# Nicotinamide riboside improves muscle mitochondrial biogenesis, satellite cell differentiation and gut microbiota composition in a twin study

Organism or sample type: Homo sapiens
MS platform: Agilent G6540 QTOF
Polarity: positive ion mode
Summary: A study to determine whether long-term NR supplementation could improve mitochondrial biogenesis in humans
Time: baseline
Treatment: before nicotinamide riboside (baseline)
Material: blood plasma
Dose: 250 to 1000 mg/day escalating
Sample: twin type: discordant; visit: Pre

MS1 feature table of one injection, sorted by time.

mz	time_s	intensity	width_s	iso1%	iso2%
272.232	613	4.1e2	9	-	-
384.402	614	8.0e2	34	-	-
124.039	615	5.6e2	12	-	-
372.345	615	5.2e2	2	-	-
570.460	615	4.2e2	10	-	-
195.184	615	4.8e2	17	-	-
214.253	615	3.9e2	18	-	-
165.111	616	9.1e2	16	-	-
137.070	616	7.4e2	6	-	-
141.959	616	8.9e2	28	-	-
145.985	616	4.4e2	15	-	-
152.100	616	4.2e2	9	-	-
225.130	617	5.8e2	7	-	-
256.174	617	5.1e2	6	-	-
157.133	617	4.2e2	9	-	-
336.323	618	7.2e2	11	-	-
239.083	618	4.4e2	5	-	-
149.024	619	1.1e3	9	-	-
114.091	620	4.2e2	15	-	-
565.563	620	4.1e2	4	-	-
145.078	620	4.8e2	4	-	-
393.289	621	4.7e2	8	-	-
199.132	621	6.7e2	15	-	-
141.066	621	4.1e2	6	-	-
350.324	622	4.6e2	16	-	-
336.319	623	6.6e2	7	-	-
422.326	623	4.9e2	12	-	-
372.347	623	4.1e2	4	-	-
196.153	623	5.8e2	9	-	-
243.287	624	4.5e2	15	-	-
267.178	625	4.1e2	6	-	-
234.999	626	4.8e2	18	-	-
419.315	626	4.5e2	23	-	-
146.081	626	4.4e2	6	-	-
143.118	627	6.3e2	7	-	-
129.102	627	5.8e2	26	-	-
193.930	627	4.5e2	12	-	-
141.101	627	3.9e2	15	-	-
117.091	627	3.8e2	7	-	-
394.165	627	1.1e3	38	-	-
139.123	627	9.5e2	18	-	-
203.064	627	6.3e2	6	-	-
123.055	628	7.1e2	11	-	-
90.935	628	4.0e2	4	-	-
273.252	628	3.8e2	7	-	-
309.227	629	8.8e2	18	-	-
256.176	629	6.4e2	18	-	-
145.985	629	5.2e2	9	-	-
193.108	629	3.9e2	4	-	-
147.983	629	3.8e2	7	-	-
382.380	630	9.3e2	42	-	-
182.137	630	4.8e2	6	-	-
147.055	630	4.3e2	7	-	-
225.132	631	8.5e2	31	-	-
336.325	631	8.2e2	10	-	-
340.354	631	6.0e2	7	-	-
369.383	631	4.8e2	12	-	-
358.369	631	4.1e2	13	-	-
104.071	631	8.2e2	5	-	-
196.156	631	4.1e2	4	-	-
149.023	632	1.0e3	12	-	-
229.199	632	7.3e2	4	-	-
212.149	632	1.1e3	30	-	-
150.112	632	7.6e2	24	-	-
124.039	632	5.5e2	11	-	-
614.475	632	3.8e2	10	-	-
364.338	632	3.8e2	8	-	-
123.084	633	7.3e2	20	-	-
195.186	633	5.1e2	27	-	-
251.153	633	4.3e2	8	-	-
114.066	633	3.9e2	13	-	-
272.231	633	3.8e2	9	-	-
148.096	634	4.4e2	6	-	-
226.160	634	4.8e2	5	-	-
132.102	635	1.2e3	4	-	-
178.122	635	4.3e2	5	-	-
223.154	635	1.3e3	18	-	-
209.138	635	7.9e2	24	-	-
199.130	635	5.6e2	13	-	-
322.285	635	5.2e2	15	-	-
223.118	635	4.4e2	7	-	-
392.288	636	2.3e3	106	28	-
218.983	636	3.8e2	2	-	-
193.143	637	1.2e3	24	-	-
152.100	637	6.3e2	12	-	-
288.290	637	8.9e2	32	-	-
142.097	637	7.9e2	8	-	-
103.050	637	6.4e2	19	-	-
422.327	637	4.3e2	3	-	-
383.399	638	2.3e3	104	-	-
312.239	638	5.6e2	6	-	-
227.174	638	4.9e2	6	-	-
296.210	638	4.4e2	7	-	-
295.212	638	1.2e3	11	-	-
168.123	639	1.8e3	28	-	-
165.112	639	1.0e3	15	-	-
145.076	640	6.8e2	27	-	-
214.254	640	4.9e2	7	-	-
237.170	640	1.6e3	21	-	-
540.443	640	4.7e2	4	-	-
239.149	641	9.6e2	15	-	-
179.128	641	9.0e2	9	-	-
177.957	641	4.4e2	4	-	-
210.167	641	3.9e2	6	-	-
707.492	642	8.9e2	4	-	-
203.064	642	7.7e2	9	-	-
780.637	642	7.6e2	6	-	-
563.469	642	6.3e2	3	-	-
565.568	642	2.2e3	6	47	-
708.510	642	2.1e3	5	49	-
251.186	642	1.2e3	19	-	-
208.134	642	6.0e2	19	-	-
235.002	642	4.6e2	7	-	-
309.231	643	5.5e2	8	-	-
89.060	643	5.4e2	22	-	-
610.624	643	4.1e2	2	-	-
279.157	643	4.0e2	7	-	-
256.173	643	6.4e2	5	-	-
522.594	643	6.3e2	7	-	-
123.055	643	5.7e2	3	-	-
714.588	643	5.3e2	5	-	-
109.076	644	1.2e3	19	-	-
593.598	644	6.5e2	6	-	-
728.600	645	4.6e2	6	-	-
152.100	645	4.3e2	8	-	-
196.126	645	9.0e2	13	-	-
309.227	645	6.1e2	4	-	-
279.163	645	5.1e2	5	-	-
770.650	645	4.1e2	5	-	-
550.628	646	5.6e2	4	-	-
282.278	646	4.7e2	6	-	-
155.082	646	4.1e2	6	-	-
726.625	646	4.0e2	5	-	-
158.962	646	4.1e2	4	-	-
227.173	647	5.6e2	7	-	-
924.010	648	4.8e2	4	-	-
497.426	648	3.8e2	3	-	-
64.016	649	7.3e2	7	-	-
172.956	649	5.5e2	28	-	-
863.692	649	4.1e2	3	-	-
429.338	649	3.9e2	6	-	-
391.340	649	3.8e2	9	-	-
378.322	649	5.3e2	10	-	-
336.321	650	9.1e2	16	-	-
366.370	650	4.6e2	8	-	-
820.737	651	5.1e2	8	80	-
701.629	651	4.9e2	7	-	-
924.020	651	4.1e2	6	-	-
334.303	651	3.8e2	4	-	-
700.627	651	6.1e2	10	-	-
846.755	651	4.8e2	5	-	-
836.766	651	4.4e2	7	-	-
768.704	652	4.6e2	9	-	-
898.782	652	4.1e2	6	-	-
700.622	653	7.5e2	7	-	-
683.600	653	5.4e2	8	-	-
541.447	653	5.0e2	8	-	-
796.738	653	5.0e2	6	56	-
822.753	653	4.6e2	7	79	-
282.278	653	7.5e2	5	-	-
193.145	653	5.9e2	6	-	-
354.337	653	5.0e2	10	-	-
808.739	653	4.9e2	6	-	-
794.723	653	4.7e2	7	-	-
824.763	653	4.1e2	11	-	-
223.988	653	3.9e2	22	-	-
810.751	653	3.8e2	4	-	-
227.177	654	6.0e2	11	-	-
672.528	654	5.5e2	5	-	-
850.780	654	4.6e2	7	-	-
306.277	654	4.4e2	5	-	-
384.400	654	4.2e2	5	-	-
159.156	654	4.1e2	5	-	-
902.816	656	6.7e2	9	48	-
848.772	657	5.5e2	10	-	-
396.334	657	5.0e2	7	-	-
439.380	657	1.2e3	15	-	-
824.773	657	6.3e2	4	-	-
364.308	657	4.3e2	12	-	-
228.231	657	3.8e2	6	-	-
676.678	658	7.1e2	9	-	-
513.422	658	7.0e2	17	-	-
277.200	658	6.6e2	6	-	-
245.193	658	3.9e2	6	-	-
123.095	659	6.7e2	8	-	-
243.205	659	5.7e2	10	-	-
566.569	659	5.2e2	9	-	-
124.039	659	4.4e2	9	-	-
508.547	660	3.9e2	5	-	-
229.199	661	1.0e3	12	-	-
256.265	661	5.1e2	15	-	-
498.403	661	4.3e2	9	-	-
245.197	662	4.3e2	3	-	-
396.332	662	3.8e2	3	-	-
111.056	663	5.7e2	21	-	-
133.084	663	5.1e2	4	-	-
213.149	663	4.5e2	9	-	-
237.170	663	4.0e2	7	-	-
367.377	663	3.8e2	4	-	-
606.390	664	5.8e2	13	-	-
